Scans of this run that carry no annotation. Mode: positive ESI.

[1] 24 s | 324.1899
324.1922 Th, 100.0
279.1604 Th, 72.2
205.0896 Th, 55.5
279.1510 Th, 55.5
115.0774 Th, 27.8
149.0209 Th, 27.8
149.0381 Th, 27.8
205.0775 Th, 27.8
223.1088 Th, 27.8
238.9096 Th, 27.8
282.1736 Th, 27.8
307.1761 Th, 13.9

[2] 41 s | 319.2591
319.2634 Th, 100.0
319.2559 Th, 75.0
302.1013 Th, 9.8
101.1006 Th, 4.9
128.9525 Th, 4.9
237.1050 Th, 4.9
237.1202 Th, 4.9
256.0915 Th, 4.9
259.1098 Th, 4.9
259.1780 Th, 4.9
260.1320 Th, 4.9
274.9066 Th, 4.9

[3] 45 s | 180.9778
180.9796 Th, 100.0
180.9758 Th, 88.6
98.9724 Th, 60.9
140.0030 Th, 44.6
139.9963 Th, 33.2
98.9822 Th, 27.7

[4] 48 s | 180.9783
180.9776 Th, 100.0
180.9814 Th, 44.1
140.0029 Th, 38.3
98.9778 Th, 35.4
98.9750 Th, 23.6
139.9995 Th, 23.6
98.9722 Th, 20.5

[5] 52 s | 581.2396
581.2440 Th, 100.0
581.2338 Th, 86.9
283.1046 Th, 34.6
283.0998 Th, 21.5
295.1060 Th, 17.3
295.1109 Th, 13.1
59.0620 Th, 4.2

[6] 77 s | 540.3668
540.3610 Th, 100.0
86.0958 Th, 5.4
140.0684 Th, 5.4
478.1305 Th, 5.4
478.1645 Th, 5.4
480.1284 Th, 5.4
480.2522 Th, 5.4
496.9350 Th, 5.4
505.3610 Th, 5.4
507.0903 Th, 5.4

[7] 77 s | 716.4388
716.4423 Th, 100.0
716.4348 Th, 50.0
654.8372 Th, 10.9
699.4169 Th, 10.9
133.0747 Th, 5.4

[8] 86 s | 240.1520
240.1515 Th, 100.0
180.9759 Th, 77.2
127.0931 Th, 44.6
127.0851 Th, 33.7
84.0794 Th, 21.7
179.9907 Th, 21.7
198.0887 Th, 21.7
223.1510 Th, 10.9

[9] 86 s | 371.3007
371.3008 Th, 100.0
241.1839 Th, 16.3
59.0619 Th, 8.1
89.0612 Th, 8.1
242.1855 Th, 8.1
250.9732 Th, 8.1
254.9349 Th, 8.1
259.1823 Th, 8.1

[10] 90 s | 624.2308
624.2258 Th, 100.0
624.2399 Th, 75.9
624.2328 Th, 62.9
221.0813 Th, 13.0
369.1071 Th, 13.0
539.0810 Th, 13.0
562.7646 Th, 13.0
589.4417 Th, 13.0

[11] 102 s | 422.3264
422.3210 Th, 100.0
422.3268 Th, 68.6
422.3326 Th, 63.4
378.9934 Th, 10.3
127.1108 Th, 5.2
149.0175 Th, 5.2
218.1854 Th, 5.2
316.0049 Th, 5.2
334.0503 Th, 5.2
336.8943 Th, 5.2
337.8389 Th, 5.2
340.8659 Th, 5.2
344.2366 Th, 5.2
360.8396 Th, 5.2
361.2396 Th, 5.2
362.8445 Th, 5.2

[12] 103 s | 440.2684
440.2678 Th, 100.0
311.1106 Th, 29.9
311.1206 Th, 29.9
423.2439 Th, 29.9
198.9864 Th, 25.0
423.2294 Th, 25.0
423.3311 Th, 20.1
113.1289 Th, 15.2
180.9796 Th, 15.2
423.2235 Th, 9.8

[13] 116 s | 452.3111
452.3116 Th, 100.0
389.3416 Th, 13.0
390.9351 Th, 13.0
408.9326 Th, 13.0
435.3578 Th, 13.0

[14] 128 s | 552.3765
494.3235 Th, 100.0
494.3298 Th, 55.2
494.3109 Th, 51.9
552.3714 Th, 51.2
494.3361 Th, 37.8
552.3780 Th, 30.8
494.3015 Th, 20.4
494.2952 Th, 13.7
492.3339 Th, 7.0
544.3580 Th, 6.7

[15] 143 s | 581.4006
523.3425 Th, 100.0
581.4075 Th, 78.9
523.3522 Th, 52.6
523.3328 Th, 42.3
581.4006 Th, 31.4
550.3215 Th, 21.1
522.3281 Th, 16.0
522.3411 Th, 16.0
523.3199 Th, 16.0
523.3813 Th, 16.0

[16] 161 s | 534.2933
534.2945 Th, 100.0
475.2207 Th, 10.8
478.2532 Th, 10.8
532.6107 Th, 10.8
105.1147 Th, 5.4

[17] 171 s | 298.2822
298.2818 Th, 100.0
298.2867 Th, 77.7
266.2513 Th, 27.7
256.9644 Th, 22.3
256.9576 Th, 16.8
197.1313 Th, 10.9
247.2311 Th, 10.9
248.2407 Th, 10.9
265.2494 Th, 10.9
266.2444 Th, 10.9
266.2790 Th, 10.9

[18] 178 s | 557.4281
557.4318 Th, 100.0
499.3542 Th, 90.2
499.3353 Th, 50.0
499.3416 Th, 40.2
498.3444 Th, 30.4
540.4405 Th, 19.6
548.9049 Th, 19.6
549.3983 Th, 19.6
549.4280 Th, 19.6

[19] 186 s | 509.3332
509.3390 Th, 100.0
509.3263 Th, 78.9
509.3326 Th, 55.4
466.2856 Th, 3.6
466.3222 Th, 3.6
492.2813 Th, 3.6

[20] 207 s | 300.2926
300.2913 Th, 100.0
283.1736 Th, 86.0
283.1808 Th, 57.5
133.0860 Th, 28.5
283.1902 Th, 23.8
89.0614 Th, 9.3
177.1174 Th, 9.3
195.1231 Th, 9.3
283.2283 Th, 9.3

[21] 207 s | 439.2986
439.2993 Th, 100.0
439.2933 Th, 50.0
379.1608 Th, 22.3
380.2483 Th, 22.3
380.2427 Th, 16.8
422.3553 Th, 16.8
321.2148 Th, 10.9
380.3061 Th, 10.9
58.8907 Th, 5.4

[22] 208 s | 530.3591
530.3577 Th, 100.0
508.3607 Th, 16.8
59.0610 Th, 5.4
59.0707 Th, 5.4
367.2716 Th, 5.4
410.2883 Th, 5.4
470.0214 Th, 5.4
470.0674 Th, 5.4
470.2420 Th, 5.4
470.2941 Th, 5.4
471.2751 Th, 5.4
472.3155 Th, 5.4
486.2498 Th, 5.4

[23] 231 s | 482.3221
482.3226 Th, 100.0
341.3093 Th, 93.0
465.3738 Th, 42.7
341.2936 Th, 35.6
465.3860 Th, 35.6
341.3171 Th, 28.7
465.3799 Th, 28.7
283.1857 Th, 14.0

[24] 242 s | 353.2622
353.2626 Th, 100.0
353.2573 Th, 42.3
172.1104 Th, 10.3
64.9847 Th, 5.2

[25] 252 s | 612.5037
612.4951 Th, 100.0
612.5020 Th, 57.5
612.5090 Th, 57.5
595.4982 Th, 7.9
595.4810 Th, 6.0
595.4637 Th, 3.9

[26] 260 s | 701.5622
701.5659 Th, 100.0
701.5546 Th, 74.3
684.5270 Th, 14.4
221.1356 Th, 3.5

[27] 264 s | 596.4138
596.4219 Th, 100.0
403.3575 Th, 28.7
403.3433 Th, 21.7
403.3518 Th, 21.7
561.4645 Th, 21.7
579.4879 Th, 21.7
543.3603 Th, 14.0
552.1960 Th, 14.0

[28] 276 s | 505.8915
505.8853 Th, 100.0
505.8916 Th, 94.8
497.3792 Th, 26.3
497.3666 Th, 16.0
497.3918 Th, 16.0
57.0703 Th, 5.2

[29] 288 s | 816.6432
816.6439 Th, 100.0
133.0826 Th, 4.4
387.9433 Th, 4.4
712.8539 Th, 4.4
712.9822 Th, 4.4
731.1334 Th, 4.4
741.6464 Th, 4.4
754.7010 Th, 4.4
754.7825 Th, 4.4
755.0620 Th, 4.4

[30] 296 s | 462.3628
445.1109 Th, 100.0
445.1198 Th, 84.6
445.0989 Th, 31.8
445.1377 Th, 31.8
429.0866 Th, 26.1
341.0195 Th, 15.9
442.2984 Th, 10.8

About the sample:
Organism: Homo sapiens
Preparation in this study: Plasma lipid extraction; UPLC (ACQUITY H-Class) coupled to TripleTOF 5600 mass spectrometer.
Material: plasma
Clinical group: cervical intraepithelial neoplasia grade 1
Project: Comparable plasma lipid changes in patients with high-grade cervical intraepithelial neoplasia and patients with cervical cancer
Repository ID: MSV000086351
